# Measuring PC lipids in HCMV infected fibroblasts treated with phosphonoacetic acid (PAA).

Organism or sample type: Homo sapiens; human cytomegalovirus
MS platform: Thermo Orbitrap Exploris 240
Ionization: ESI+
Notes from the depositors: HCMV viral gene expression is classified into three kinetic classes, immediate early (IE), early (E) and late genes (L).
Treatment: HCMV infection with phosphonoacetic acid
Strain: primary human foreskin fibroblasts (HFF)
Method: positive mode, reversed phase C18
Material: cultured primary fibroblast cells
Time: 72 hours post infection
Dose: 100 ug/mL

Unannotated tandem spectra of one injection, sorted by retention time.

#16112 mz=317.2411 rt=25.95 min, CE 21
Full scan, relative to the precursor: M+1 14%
102.1277/22
159.0624/17
202.0778/100
203.0846/21
253.2237/15
256.2578/15
294.9058/15
299.1619/33

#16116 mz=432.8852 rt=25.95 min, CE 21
88.0270/17
146.9006/17
192.8532/15
202.0777/100
203.0860/27
269.1962/16
270.9903/17
338.9168/16
342.8434/18
432.8860/19

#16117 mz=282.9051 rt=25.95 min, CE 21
103.0581/13
122.8489/13
133.0733/13
202.0777/100
226.2499/14
229.2194/14

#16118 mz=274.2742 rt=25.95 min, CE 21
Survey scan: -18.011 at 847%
53.2297/12
61.7965/14
67.1576/13
67.3352/12
102.7453/11
108.5339/11
203.0855/61
274.2744/100

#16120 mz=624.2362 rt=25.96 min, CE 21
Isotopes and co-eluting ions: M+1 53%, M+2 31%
85.8962/39
133.8214/41
221.0839/62
239.0955/73
272.3355/39
275.3069/41
458.0686/43
624.2360/100

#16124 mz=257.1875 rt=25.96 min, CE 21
50.0195/11
61.0730/12
69.0063/12
190.9659/12
194.0993/11
257.1874/100

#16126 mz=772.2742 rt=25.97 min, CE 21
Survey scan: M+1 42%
164.8314/47
180.0970/43
295.1037/64
456.0186/44
772.2681/100

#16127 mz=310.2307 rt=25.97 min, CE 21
59.9903/18
85.0754/18
116.9281/16
125.1072/19
203.0853/100
207.1851/40
310.2304/79

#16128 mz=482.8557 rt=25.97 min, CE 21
59.0166/65
80.9480/100
94.8577/72
280.1386/79
385.8288/68
446.2124/72

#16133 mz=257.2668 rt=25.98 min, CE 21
79.1086/6
123.9701/7
207.7735/6
257.2667/100

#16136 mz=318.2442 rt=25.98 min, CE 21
55.8954/19
91.1232/20
128.9111/20
203.0855/100
294.0224/20

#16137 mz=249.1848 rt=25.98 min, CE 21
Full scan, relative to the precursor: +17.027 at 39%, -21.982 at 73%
124.8925/15
235.8062/18
249.1839/100

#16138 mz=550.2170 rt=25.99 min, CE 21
63.9957/77
65.0754/75
142.8802/81
159.8376/93
174.9666/75
178.1581/100
350.7300/76
355.6992/79
499.9254/84
527.1453/81

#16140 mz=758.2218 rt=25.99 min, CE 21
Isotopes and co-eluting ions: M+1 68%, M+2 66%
149.0450/6
167.0555/4
169.9644/2
221.0840/6
225.0427/9
239.0947/10
281.0515/10
299.0618/33
318.9049/3
341.0186/4
355.0703/8
359.0285/13
415.0362/13
429.0894/18
429.1218/3
447.8332/3
503.1063/12
758.2211/100

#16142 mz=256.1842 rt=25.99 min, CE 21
157.9349/2
194.0093/12
256.1841/100

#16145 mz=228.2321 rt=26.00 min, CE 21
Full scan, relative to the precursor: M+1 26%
127.8776/6
203.0853/36
228.2321/100

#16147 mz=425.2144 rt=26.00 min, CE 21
105.8789/23
140.9996/26
158.9640/100
239.2515/26
288.9225/34
425.2140/93

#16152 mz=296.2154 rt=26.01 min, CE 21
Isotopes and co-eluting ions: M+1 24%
55.0420/7
59.9525/7
76.9817/6
90.9766/9
95.8864/6
125.1074/28
203.0855/33
207.1853/41
218.0896/8
278.2601/6
296.2155/100

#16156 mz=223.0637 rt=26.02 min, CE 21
56.0267/13
115.9107/13
132.0941/14
149.0233/23
223.0636/100

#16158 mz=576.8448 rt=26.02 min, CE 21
65.9914/15
120.9909/19
128.1553/21
145.8425/16
193.0810/17
203.0859/100
224.2531/16
251.1106/19
257.7441/15

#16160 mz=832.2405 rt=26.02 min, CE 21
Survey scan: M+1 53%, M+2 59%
149.0452/7
216.1986/5
221.0840/12
239.0956/13
245.0731/5
274.2954/7
281.0507/8
285.0086/9
299.0622/25
355.0699/51
359.0299/9
415.0370/13
832.2405/100

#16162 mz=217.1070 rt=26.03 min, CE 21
60.0055/6
155.0703/18
173.0812/21
203.0851/36
217.1059/100

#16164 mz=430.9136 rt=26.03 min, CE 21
55.0002/21
98.9843/41
116.9748/22
121.8907/20
158.9636/52
203.0850/100
253.0761/20
429.3152/21

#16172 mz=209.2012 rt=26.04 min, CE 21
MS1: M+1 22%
79.0800/2
141.9421/2
149.0233/4
203.0853/13
209.2011/100

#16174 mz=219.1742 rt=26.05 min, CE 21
55.9678/6
122.8849/5
131.8923/5
137.9153/5
203.0851/36
209.7613/6
219.1743/100

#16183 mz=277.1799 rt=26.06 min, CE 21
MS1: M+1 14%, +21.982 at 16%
95.9206/5
277.1799/100

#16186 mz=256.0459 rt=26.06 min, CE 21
73.0012/8
182.8146/8
194.0095/60
256.0461/100

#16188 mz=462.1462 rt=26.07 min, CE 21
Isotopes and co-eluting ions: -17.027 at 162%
58.9687/14
61.9813/13
180.8422/15
203.0850/100
287.7798/15
346.8308/13
411.0185/14
429.0904/15
437.8457/17

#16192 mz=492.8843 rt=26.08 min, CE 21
85.9329/27
87.0854/23
95.0506/26
102.1277/100
149.1503/28
158.9641/84
220.2152/29
492.8822/42

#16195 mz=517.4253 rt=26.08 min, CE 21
80.9532/100
207.0759/80
291.7995/85
456.2165/82

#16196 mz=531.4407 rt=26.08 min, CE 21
65.0628/89
108.1356/100
123.1275/96
152.0234/93

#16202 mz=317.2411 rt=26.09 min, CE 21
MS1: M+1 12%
83.9026/14
102.1278/49
203.0855/100

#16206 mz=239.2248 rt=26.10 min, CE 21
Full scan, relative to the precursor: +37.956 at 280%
89.0597/85
102.1277/100

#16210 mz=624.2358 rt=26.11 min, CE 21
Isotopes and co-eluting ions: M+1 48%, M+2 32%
144.9187/22
239.0949/42
295.1027/35
560.6387/20
624.2355/100

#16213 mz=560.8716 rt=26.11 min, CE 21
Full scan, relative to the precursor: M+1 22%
104.8932/74
106.0867/75
163.0767/83
186.8698/87
346.4208/100

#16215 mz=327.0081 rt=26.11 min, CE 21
53.6536/92
56.6665/84
67.3794/89
76.3701/93
146.2378/97
167.4912/100
175.3871/92
242.3431/92
277.0243/94

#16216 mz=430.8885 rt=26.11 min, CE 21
62.0112/30
89.9648/35
98.9843/45
158.9641/100
209.0613/34
229.1812/31
430.8870/42

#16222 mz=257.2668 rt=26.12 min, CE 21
195.0128/8
257.2666/100

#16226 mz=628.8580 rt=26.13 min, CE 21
113.8462/20
148.0019/19
202.0778/100
206.0100/17
211.9216/18
219.0530/18
273.0177/19
320.2592/17
324.7127/19
335.7419/20

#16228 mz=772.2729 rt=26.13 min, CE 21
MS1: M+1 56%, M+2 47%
124.0979/14
149.0257/14
202.0775/100
311.6651/17
772.2725/24

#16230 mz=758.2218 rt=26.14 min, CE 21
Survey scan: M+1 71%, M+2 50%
91.0574/2
136.1310/2
149.0450/7
167.0556/5
202.0779/17
203.0845/4
221.0840/4
225.0432/5
239.0946/5
281.0517/9
299.0614/23
344.9770/4
355.0711/6
359.0291/15
415.0361/10
429.0880/10
503.1075/10
531.1288/2
758.2214/100

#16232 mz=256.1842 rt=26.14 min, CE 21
66.0218/2
119.9343/2
135.0883/2
194.0090/11
202.0776/10
203.0829/3
256.1841/100

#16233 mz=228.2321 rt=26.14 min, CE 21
106.1283/6
116.0813/5
174.8109/5
192.9810/6
228.2322/100

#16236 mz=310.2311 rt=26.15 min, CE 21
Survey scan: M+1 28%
86.9854/16
90.9171/19
93.1065/17
125.1075/27
207.1853/44
310.2313/100

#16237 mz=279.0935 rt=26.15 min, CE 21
81.9236/10
96.8575/10
105.8971/12
149.0235/100
167.0344/20
177.2301/11
196.2146/10
251.0708/21
279.0930/79

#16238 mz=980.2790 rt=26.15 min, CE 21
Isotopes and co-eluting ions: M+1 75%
139.1015/16
202.0685/16
202.0781/100
203.0840/15
280.7997/15
292.2450/15
321.9799/15
440.3298/20
716.1261/16
980.2769/23

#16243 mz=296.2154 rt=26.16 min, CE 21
90.9766/5
125.1073/9
166.8978/5
182.0496/4
202.0778/32
203.0841/5
207.1858/33
239.8707/5
244.1678/4
296.2154/100

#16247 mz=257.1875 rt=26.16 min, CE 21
51.0714/12
63.0006/15
78.9752/13
158.8290/13
211.2205/13
257.1882/100

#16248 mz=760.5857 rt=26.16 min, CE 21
84.9421/13
129.0455/16
131.8576/14
149.0450/29
153.9171/15
184.0732/29
202.0779/100
221.0852/19
257.1477/17
281.0509/24
283.0494/25
299.0610/82
300.0636/41
301.0596/43
343.0156/19
355.0700/25
359.0293/19
361.0272/23
415.0374/17
417.0352/32
431.0831/24
760.5839/36

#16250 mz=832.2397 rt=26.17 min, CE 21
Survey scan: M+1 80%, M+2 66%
86.9821/5
149.0452/12
182.1023/7
203.0854/60
215.8920/6
221.0855/15
226.1930/5
239.0948/13
281.0520/8
299.0621/15
355.0696/55
359.0278/12
366.6935/6
415.0357/15
429.0891/9
675.6846/6
820.8136/7
832.2394/100

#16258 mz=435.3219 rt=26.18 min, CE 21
54.2068/85
58.7074/97
69.0895/91
83.1448/100
93.0325/98
94.3746/98
98.8831/88
116.5669/96
119.6597/91
129.4152/88
145.2385/84
184.3498/96

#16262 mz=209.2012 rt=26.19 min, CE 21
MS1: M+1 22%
67.9377/2
133.1119/2
149.0233/3
149.9896/2
153.0539/2
209.2011/100

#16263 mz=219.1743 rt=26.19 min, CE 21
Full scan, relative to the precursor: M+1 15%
55.9263/4
73.0938/6
103.0486/5
105.8675/6
105.9179/5
122.9997/5
130.9841/5
203.0850/45
219.1743/100

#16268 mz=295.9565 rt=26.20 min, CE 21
90.9765/33
110.0724/14
125.1074/27
130.0819/15
164.9155/14
207.1854/100
228.9733/14
295.9571/19

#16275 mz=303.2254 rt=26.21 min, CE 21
54.0335/39
79.9211/33
102.1278/100
171.9315/39

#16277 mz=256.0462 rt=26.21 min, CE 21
94.8797/8
118.9113/7
194.0092/63
203.0851/43
256.0459/100

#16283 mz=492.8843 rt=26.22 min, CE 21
102.1276/100
158.9640/72
169.8214/19
288.0506/18
346.6685/19
458.6888/18
492.8842/40

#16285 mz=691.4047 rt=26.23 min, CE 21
203.0851/100
253.1870/13
298.8927/12
340.0501/12
396.1346/15
603.4883/16

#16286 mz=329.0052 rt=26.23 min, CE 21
64.0348/76
87.0636/76
87.9951/78
90.9687/100

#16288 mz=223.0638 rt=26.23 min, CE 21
53.0560/12
57.9883/13
86.0502/12
223.0640/100
